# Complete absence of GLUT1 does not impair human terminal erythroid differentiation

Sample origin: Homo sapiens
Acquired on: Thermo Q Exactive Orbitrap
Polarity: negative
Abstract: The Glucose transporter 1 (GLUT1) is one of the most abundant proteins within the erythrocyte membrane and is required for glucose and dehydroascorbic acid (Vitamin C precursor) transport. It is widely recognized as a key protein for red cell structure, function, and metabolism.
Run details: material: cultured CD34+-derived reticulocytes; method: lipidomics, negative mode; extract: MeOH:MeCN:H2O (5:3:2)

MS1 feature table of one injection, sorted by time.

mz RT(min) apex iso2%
174.9537 1.45 1.8e4 -
222.1576 1.45 1.5e4 -
238.9478 1.45 1.2e4 -
323.1863 1.46 6.2e4 -
436.2058 1.46 4.2e4 -
182.0087 1.46 1.8e4 -
219.8748 1.46 1.8e4 -
289.1298 1.46 1.7e4 -
177.9673 1.46 1.7e4 -
371.0659 1.46 1.7e4 -
146.0811 1.46 1.3e4 -
314.0782 1.46 1.3e4 -
311.2229 1.47 1.6e5 -
269.2486 1.47 7.1e4 -
297.0470 1.47 6.7e4 -
447.1343 1.47 4.3e4 -
220.9954 1.47 3.8e4 -
228.1600 1.47 3.3e4 -
175.9615 1.47 1.9e4 -
220.1465 1.49 1.5e5 -
238.9686 1.49 1.0e5 -
156.9799 1.49 8.9e4 -
202.0288 1.57 4.9e4 -
409.2227 1.57 3.3e4 -
306.0763 1.57 2.8e4 -
283.0283 1.57 2.5e4 -
162.0660 1.57 1.6e4 -
307.1915 1.58 4.5e4 -
180.1021 1.58 3.0e4 -
282.2515 1.58 2.2e4 -
270.2074 1.58 2.1e4 -
1115.2086 1.58 2.0e4 -
505.9879 1.58 1.8e4 -
257.2116 1.59 5.6e4 -
337.2022 1.59 5.1e4 -
307.1555 1.59 3.8e4 -
299.2223 1.59 3.6e4 -
277.7034 1.59 3.5e4 -
426.0218 1.59 2.9e4 -
208.1085 1.59 2.2e4 -
210.1243 1.59 2.2e4 -
257.1508 1.59 2.2e4 -
127.0500 1.59 2.1e4 -
146.8622 1.59 1.9e4 -
163.0603 1.59 1.8e4 -
177.8589 1.59 1.7e4 -
218.0059 1.59 1.1e5 -
271.1914 1.59 6.8e4 -
347.1007 1.59 3.8e4 -
271.9405 1.59 3.8e4 -
171.3717 1.59 3.1e4 -
373.0449 1.59 3.0e4 -
204.1136 1.59 2.4e4 -
152.0817 1.59 2.0e4 -
146.9608 1.59 1.9e4 -
224.0321 1.59 1.7e4 -
198.0764 1.59 1.4e4 -
168.1132 1.59 1.3e4 -
320.2229 1.60 1.6e5 -
236.9767 1.60 1.4e5 -
253.1419 1.60 1.2e5 -
241.1807 1.60 9.8e4 -
156.9897 1.60 5.5e4 -
348.0979 1.60 4.3e4 -
228.9788 1.60 3.6e4 -
447.1345 1.60 3.0e4 -
164.0203 1.60 2.5e4 -
477.2126 1.60 2.4e4 -
467.2795 1.60 2.4e4 -
205.0863 1.60 2.3e4 -
313.1500 1.60 2.3e4 -
182.9205 1.60 2.3e4 -
146.0235 1.60 2.2e4 -
217.0080 1.60 2.0e4 -
215.1647 1.60 1.9e4 -
168.0016 1.60 1.9e4 -
343.1908 1.60 1.9e4 -
213.1236 1.60 1.9e4 -
194.0928 1.60 1.7e4 -
152.9101 1.60 1.5e4 -
398.1428 1.60 1.5e4 -
513.3064 1.61 1.0e5 -
469.2437 1.61 5.2e4 -
472.2182 1.61 3.9e4 -
169.1223 1.61 3.7e4 -
193.0974 1.61 3.2e4 -
203.0289 1.61 2.9e4 -
162.8923 1.61 2.8e4 -
198.1129 1.61 2.3e4 -
154.0974 1.61 2.2e4 -
453.1679 1.61 2.0e4 -
216.8533 1.61 2.0e4 -
245.9033 1.61 1.8e4 -
173.0811 1.61 1.8e4 -
194.1178 1.61 1.4e4 -
235.9782 1.61 1.1e5 -
163.0866 1.61 5.3e4 -
212.1035 1.61 3.9e4 -
190.9852 1.61 3.2e4 -
174.1126 1.61 2.6e4 -
1177.1764 1.61 2.4e4 -
217.1085 1.61 2.3e4 -
262.1558 1.61 2.2e4 -
202.1077 1.61 2.0e4 -
206.0928 1.61 1.9e4 -
210.1129 1.61 1.9e4 -
283.1903 1.61 1.8e4 -
359.0147 1.61 1.6e4 -
277.2323 1.62 5.6e4 -
345.1680 1.62 5.3e4 -
469.2800 1.62 5.0e4 -
277.0563 1.62 3.7e4 -
295.1378 1.62 2.2e4 -
594.1218 1.62 2.2e4 -
168.0656 1.62 2.1e4 -
223.0194 1.62 1.6e4 -
319.1908 1.63 1.2e5 -
462.9629 1.63 8.8e4 -
164.0819 1.63 5.4e4 -
165.1022 1.63 3.6e4 -
149.0595 1.63 2.5e4 -
811.5310 1.63 2.5e4 -
177.1024 1.63 2.3e4 -
211.9186 1.63 2.3e4 -
154.0498 1.63 2.2e4 -
205.0975 1.63 1.9e4 -
270.2528 1.63 1.7e4 -
345.2069 1.64 1.9e5 -
418.9733 1.64 1.7e5 -
375.2174 1.64 1.3e5 -
438.2131 1.64 1.2e5 -
183.1381 1.64 9.7e4 -
392.9766 1.64 8.3e4 -
191.1069 1.64 6.8e4 -
220.9953 1.64 4.7e4 -
180.8586 1.64 2.6e4 -
238.9128 1.64 2.4e4 -
201.0296 1.64 2.2e4 -
196.0972 1.64 1.9e4 -
220.1088 1.64 1.8e4 -
150.0661 1.64 7.5e4 -
149.0709 1.64 7.3e4 -
283.1542 1.64 7.1e4 -
585.3432 1.64 5.4e4 -
279.1603 1.64 5.2e4 -
320.1890 1.64 2.6e4 -
475.1244 1.64 2.5e4 -
242.0047 1.64 2.5e4 -
147.0552 1.64 2.4e4 -
250.1192 1.64 2.1e4 -
182.0925 1.64 1.9e4 -
139.0752 1.64 1.8e4 -
137.0708 1.65 9.1e4 -
178.0976 1.65 7.5e4 -
183.1130 1.65 6.5e4 -
277.2187 1.65 4.9e4 -
195.1131 1.65 4.9e4 -
138.0548 1.65 3.7e4 -
151.0501 1.65 3.4e4 -
179.0816 1.65 3.3e4 -
172.0970 1.65 3.2e4 -
221.1290 1.65 3.0e4 -
155.1066 1.65 2.6e4 -
745.1372 1.65 2.2e4 -
218.8760 1.65 2.1e4 -
175.0866 1.65 1.9e4 -
205.1087 1.65 1.8e4 -
421.1889 1.65 1.8e4 -
230.9770 1.65 1.7e4 -
381.2282 1.66 8.2e4 -
215.0093 1.66 4.6e4 -
276.1976 1.66 4.5e4 -
317.9765 1.66 4.0e4 -
171.1129 1.66 3.2e4 -
229.1439 1.66 2.8e4 -
222.1243 1.66 2.6e4 -
371.0655 1.66 2.5e4 -
166.0975 1.66 2.3e4 -
161.0709 1.66 1.9e4 -
219.1132 1.66 1.8e4 -
246.8943 1.66 1.8e4 -
134.0346 1.66 1.7e4 -
170.8322 1.66 1.4e4 -
451.3066 1.67 5.4e4 -
197.0925 1.67 3.9e4 -
345.1558 1.67 3.9e4 -
240.9684 1.67 3.8e4 -
159.1016 1.67 2.9e4 -
476.1221 1.67 2.4e4 -
299.0058 1.67 2.4e4 -
156.0655 1.67 2.0e4 -
142.0497 1.67 1.8e4 -
131.0600 1.67 1.6e4 -
166.0863 1.68 1.5e5 -
425.2542 1.68 5.8e4 -
249.1857 1.68 5.1e4 -
225.1491 1.68 4.9e4 -
127.0863 1.68 4.4e4 -
237.1078 1.68 3.1e4 -
188.0821 1.68 2.4e4 -
284.1611 1.68 2.0e4 -
175.9615 1.68 1.9e4 -
242.1396 1.68 1.8e4 -
167.0816 1.68 5.2e4 -
165.0659 1.68 3.1e4 -
174.9915 1.68 3.0e4 -
187.0089 1.68 2.7e4 -
197.8514 1.68 2.0e4 -
141.0525 1.68 1.9e4 -
202.0256 1.69 1.7e5 -
594.3407 1.69 3.5e4 -
157.0345 1.69 3.1e4 -
170.0813 1.69 2.8e4 -
128.0340 1.69 2.4e4 -
373.0453 1.69 2.1e4 -
229.1083 1.69 1.8e4 -
1159.1639 1.69 1.8e4 -
493.2215 1.70 1.9e5 -
335.2226 1.70 1.5e5 -
555.2266 1.70 1.3e5 -
191.9830 1.70 1.2e5 -
516.2436 1.70 1.1e5 -
487.2541 1.70 9.7e4 -
367.2121 1.70 6.7e4 -
130.0398 1.70 6.0e4 -
211.1445 1.70 5.7e4 -
169.0972 1.70 5.7e4 -
286.1655 1.70 4.5e4 -
236.1399 1.70 4.2e4 -
288.1813 1.70 3.9e4 -
193.0862 1.70 3.8e4 -
235.1337 1.70 3.6e4 -
179.0704 1.70 3.5e4 -
224.1401 1.70 3.4e4 -
148.0504 1.70 3.2e4 -
192.1137 1.70 3.2e4 -
327.2181 1.70 3.1e4 -
221.1492 1.70 3.1e4 -
234.1246 1.70 2.8e4 -
181.0861 1.70 2.4e4 -
150.0549 1.70 2.4e4 -
156.1019 1.70 2.1e4 -
221.0663 1.70 2.1e4 -
177.9672 1.70 2.1e4 -
224.1286 1.70 2.0e4 -
154.0498 1.70 2.0e4 -
156.8937 1.70 1.8e4 -
153.0910 1.70 1.7e4 -
209.1288 1.72 5.4e4 -
229.1803 1.72 5.2e4 -
207.1132 1.72 4.6e4 -
135.0439 1.72 4.2e4 -
176.0820 1.72 3.9e4 -
248.1399 1.72 3.3e4 -
188.1284 1.72 3.1e4 -
186.1127 1.72 3.0e4 -
164.0706 1.72 2.8e4 -
141.0909 1.72 2.7e4 -
185.0922 1.72 2.6e4 -
202.0978 1.72 2.6e4 -
219.0067 1.72 2.5e4 -
490.2296 1.72 2.5e4 -
174.9537 1.72 2.4e4 -
203.9993 1.72 2.1e4 -
341.2332 1.72 2.0e4 -
172.1050 1.72 1.9e4 -
191.0818 1.72 1.8e4 -
146.0810 1.72 1.7e4 -
139.0499 1.72 1.5e4 -
221.1541 1.73 1.9e5 -
456.2239 1.73 1.3e5 -
439.2700 1.73 4.5e4 -
218.9986 1.73 1.7e4 -
177.8589 1.73 1.3e4 -
289.1296 1.74 1.2e5 -
203.0287 1.74 2.7e4 -
225.1240 1.74 2.6e4 -
337.2386 1.74 2.5e4 -
182.0086 1.74 2.2e4 -
213.1239 1.74 1.8e4 -
250.1194 1.74 1.4e4 -
160.0967 1.74 1.3e4 -
414.2130 1.75 7.0e4 -
127.5542 1.75 6.6e4 -
387.1938 1.75 5.7e4 -
267.1964 1.75 5.2e4 -
409.2593 1.75 4.8e4 -
621.3097 1.75 4.5e4 -
319.2278 1.75 3.3e4 -
309.1455 1.75 3.1e4 -
201.9050 1.75 1.7e4 -
167.0897 1.75 1.3e4 -
323.1863 1.76 1.7e5 -
409.2228 1.76 1.2e5 -
719.3439 1.76 9.3e4 -
272.2313 1.76 9.2e4 -
506.9891 1.76 5.5e4 -
301.1841 1.76 5.0e4 -
392.9763 1.76 4.9e4 -
442.9932 1.76 4.7e4 -
316.9788 1.76 3.3e4 -
659.3221 1.76 2.3e4 -
194.0814 1.76 1.9e5 -
349.2020 1.76 5.4e4 -
534.9843 1.76 4.4e4 -
261.1495 1.77 1.7e5 -
625.3748 1.77 3.8e4 -
489.2128 1.77 3.1e4 -
206.0930 1.77 1.8e4 -
722.3179 1.77 1.6e4 -
133.0394 1.77 1.3e4 -
175.0867 1.77 1.2e4 -
370.9226 1.77 1.2e4 -
223.1084 1.77 1.1e4 -
456.3443 1.78 7.4e4 -
453.3697 1.78 6.8e4 -
249.1494 1.78 6.3e4 -
445.1994 1.78 1.3e4 -
205.0976 1.78 1.1e4 -
219.1748 1.78 4.3e4 -
1116.2119 1.78 1.5e4 -
211.9286 1.78 1.2e4 -
365.2331 1.79 1.1e5 -
361.2385 1.79 4.4e4 -
669.4011 1.79 4.0e4 -
273.1499 1.79 2.2e4 -
399.2748 1.79 1.6e4 -
167.0703 1.79 1.5e4 -
1028.1580 1.79 1.4e4 -
291.1966 1.80 1.0e5 -
283.1549 1.80 5.5e4 -
198.1574 1.80 1.5e4 -
305.2118 1.80 1.5e4 -
811.5326 1.80 1.5e4 -
250.1559 1.80 1.3e4 -
200.1285 1.80 1.2e4 -
166.0394 1.80 1.1e4 -
313.2385 1.80 6.8e4 -
307.1585 1.80 5.8e4 72
315.2538 1.80 5.7e4 -
470.2392 1.80 2.9e4 -
488.2498 1.80 2.1e4 -
141.0545 1.80 2.0e4 -
222.9519 1.80 1.4e4 -
181.1589 1.80 1.4e4 -
893.1554 1.80 1.4e4 -
270.1459 1.80 1.3e4 -
227.9894 1.80 1.1e4 -
507.3474 1.81 3.2e4 -
253.1555 1.81 1.1e4 -
242.1395 1.81 9.6e3 -
465.2856 1.82 1.6e5 -
319.2277 1.82 3.4e4 -
535.3068 1.82 2.7e4 -
348.2755 1.82 2.1e4 -
467.3489 1.82 1.7e4 -
243.1963 1.83 4.8e4 -
483.2751 1.83 1.8e5 -
197.1539 1.83 1.1e5 -
489.2493 1.83 7.9e4 -
775.3702 1.83 2.1e4 -
373.0452 1.83 1.9e4 -
1158.1675 1.83 1.2e4 -
434.2193 1.83 1.1e4 -
437.2543 1.84 1.4e5 -
515.3013 1.84 8.4e4 -
350.1254 1.84 4.1e4 -
617.7770 1.84 3.3e4 -
279.1963 1.84 3.2e4 -
347.1509 1.84 2.1e4 -
251.1651 1.84 1.9e4 -
156.0655 1.84 1.5e4 -
339.2539 1.84 1.5e4 -
231.1430 1.84 1.2e4 -
139.0752 1.84 1.2e4 -
144.0443 1.84 1.1e4 -
525.6648 1.85 1.5e4 -
355.2490 1.85 1.3e4 -
136.0391 1.85 1.1e4 -
196.0972 1.85 1.0e4 -
428.8734 1.86 2.0e4 -
238.9125 1.86 1.8e4 -
1159.1666 1.86 1.5e4 -
237.9725 1.86 1.4e4 -
208.0973 1.86 1.2e4 -
497.2909 1.86 4.0e4 -
379.1561 1.86 3.2e4 -
453.2856 1.86 2.6e4 -
567.2602 1.86 1.9e4 -
1346.0568 1.86 1.9e4 -
183.0107 1.86 1.6e4 -
1175.1789 1.86 1.4e4 -
195.1747 1.86 1.3e4 -
205.0976 1.86 1.1e4 -
192.1022 1.86 1.1e4 -
239.1650 1.87 3.0e4 -
382.1304 1.87 2.8e4 -
1028.1563 1.87 1.7e4 -
179.7466 1.87 1.7e4 -
1177.1786 1.87 1.5e4 -
